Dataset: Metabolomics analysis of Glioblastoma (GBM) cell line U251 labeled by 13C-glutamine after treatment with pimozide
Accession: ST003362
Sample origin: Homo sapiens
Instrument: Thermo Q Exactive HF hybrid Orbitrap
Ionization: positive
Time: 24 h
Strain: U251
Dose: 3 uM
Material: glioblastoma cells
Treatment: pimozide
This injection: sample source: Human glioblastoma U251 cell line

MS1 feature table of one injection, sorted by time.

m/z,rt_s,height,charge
204.086,466,2.5e5,-
120.966,466,2.5e5,-
116.011,466,1.8e5,-
278.159,466,2.2e5,-
458.860,466,1.7e5,-
352.196,466,1.7e5,-
290.159,466,1.7e5,1
336.201,467,2.4e5,-
194.048,467,1.5e5,-
153.077,467,1.8e5,-
228.099,467,5.6e5,-
152.093,467,4.1e5,-
450.018,467,3.4e5,1
615.152,467,2.7e5,1
135.066,467,2.7e5,-
584.088,467,1.2e6,-
405.009,467,7.5e5,1
589.044,467,5.2e5,1
116.070,467,2.1e5,-
172.120,467,1.6e5,-
258.110,468,3.5e5,-
180.105,468,3.1e5,-
268.104,468,6.0e5,1
324.058,468,2.5e5,1
385.128,468,2.4e5,1
585.091,468,2.3e5,-
236.150,468,2.0e5,-
198.027,468,1.8e5,-
263.123,468,1.9e5,-
136.062,468,4.5e5,1
422.036,469,5.9e5,1
426.991,469,1.7e5,-
104.070,470,3.0e5,-
60.064,470,2.6e5,-
303.047,471,2.6e5,-
357.130,471,2.3e5,-
188.139,471,4.5e5,-
345.130,471,4.3e5,1
301.104,471,2.6e5,-
327.119,471,1.6e5,-
287.089,472,6.9e5,1
330.104,472,2.5e5,2
283.094,472,1.8e5,-
343.115,472,1.7e5,1
401.153,472,1.7e5,-
327.596,472,1.8e5,-
245.056,473,2.0e5,-
223.074,473,1.0e6,1
197.079,473,3.2e5,-
208.982,474,1.5e5,-
187.001,475,4.2e5,-
427.094,477,2.8e5,1
432.111,477,2.2e5,1
246.181,477,9.0e5,-
372.544,477,1.6e5,-
205.154,478,7.3e5,1
640.156,480,2.3e5,1
435.162,480,1.6e5,-
260.196,480,1.2e6,1
615.156,480,1.9e5,1
635.139,480,1.7e5,-
309.090,480,1.7e5,-
623.190,481,6.7e5,1
310.590,481,4.7e5,2
614.160,481,3.4e5,-
312.600,481,2.2e5,-
313.103,481,2.0e5,-
294.058,482,3.6e5,-
189.134,482,1.6e5,-
277.031,482,8.0e5,-
299.013,482,5.6e5,-
419.163,482,1.5e5,-
175.144,483,2.1e5,-
160.181,488,1.6e5,-
405.008,491,1.8e5,-
598.067,491,3.6e5,1
287.244,493,3.1e5,1
404.025,495,3.6e5,-
444.031,495,3.6e5,1
358.029,505,2.0e5,-
322.992,506,9.3e5,-
362.984,506,3.3e5,-
371.013,507,1.5e5,-
243.026,507,1.7e5,-
84.081,511,4.1e5,-
191.076,513,3.3e5,-
84.081,513,8.9e5,1
148.110,513,2.7e5,-
185.069,513,1.6e5,-
129.102,513,6.4e5,-
375.141,513,1.5e5,-
359.166,514,2.7e5,-
459.223,514,1.7e5,-
435.161,514,1.6e5,1
144.063,516,1.8e5,-
61.028,518,2.8e5,-
200.040,518,1.8e5,-
194.032,518,4.3e5,-
157.073,518,4.3e5,-
93.045,519,1.7e5,-
111.074,519,3.3e5,-
95.060,519,2.2e5,-
130.097,520,3.9e5,-
197.101,521,1.1e6,-
349.230,521,7.6e5,1
176.115,521,6.9e5,-
158.092,521,3.8e5,-
213.074,521,1.8e5,-
70.065,521,1.8e5,-
309.165,522,2.0e5,-
116.070,525,4.2e5,1
133.097,525,4.7e5,-
487.214,526,5.5e5,-
325.160,526,3.7e5,1
268.104,530,9.8e5,-
144.063,530,1.8e5,-
218.150,535,1.5e5,-
204.134,536,1.6e5,-
828.253,537,1.6e5,-
144.102,537,3.9e5,-
102.115,537,1.8e5,-
265.112,540,2.6e5,-
246.156,543,3.7e5,1
211.094,548,2.3e5,-
159.149,548,2.1e5,-
309.137,549,2.5e5,1
74.096,550,3.0e5,-
252.162,550,1.6e5,-
222.112,550,4.1e5,-
146.117,550,1.9e5,-
206.152,550,3.6e5,2
180.088,550,2.0e5,-
192.159,550,1.8e5,-
142.122,550,1.7e5,-
136.062,550,4.8e5,-
313.106,550,1.6e5,-
308.091,550,1.6e5,-
204.123,550,8.9e5,1
152.070,550,3.5e5,-
88.112,550,1.5e5,-
330.104,550,5.9e5,2
327.596,550,4.2e5,2
129.052,551,5.5e5,-
170.081,551,3.0e5,-
158.154,552,7.6e5,1
137.046,553,1.2e6,1
322.054,553,1.1e6,1
202.180,553,6.8e5,1
269.088,553,5.1e5,1
327.141,553,4.1e5,-
152.056,553,7.0e5,-
330.104,553,6.6e5,2
252.109,553,6.2e5,-
332.613,553,2.0e5,-
218.186,553,1.5e5,-
327.596,554,4.0e5,2
89.071,555,2.0e5,-
102.128,555,7.4e5,-
185.165,556,1.0e6,1
199.180,556,3.0e5,1
209.078,556,1.6e5,-
156.149,557,1.8e5,-
285.130,558,4.0e5,-
271.115,558,8.3e5,-
112.112,558,2.3e5,-
269.136,559,3.1e5,-
369.187,560,1.7e5,-
502.002,560,2.3e5,-
508.002,560,1.1e6,-
125.071,560,1.5e5,-
253.104,560,1.8e5,-
311.146,561,3.0e5,-
177.102,562,1.7e5,-
124.076,562,2.0e5,-
329.156,563,7.0e5,-
262.164,563,4.6e5,-
343.172,563,2.1e5,-
255.120,563,1.5e5,-
299.089,563,3.9e5,-
280.090,563,3.7e5,-
419.165,563,1.6e5,-
258.108,564,4.4e5,1
341.156,564,3.3e5,-
140.002,565,9.3e5,1
361.125,565,4.9e5,-
283.115,565,3.8e5,1
247.128,565,2.9e5,-
435.162,565,2.7e5,-
509.005,565,1.8e5,-
447.161,565,1.8e5,-
401.178,565,1.5e5,-
489.232,565,1.5e5,-
118.065,565,1.5e5,-
345.151,565,7.2e5,-
373.125,565,3.3e5,-
359.167,565,2.9e5,1
401.179,565,1.7e5,-
210.050,565,4.8e5,1
426.211,565,1.5e5,-
188.068,565,1.1e6,-
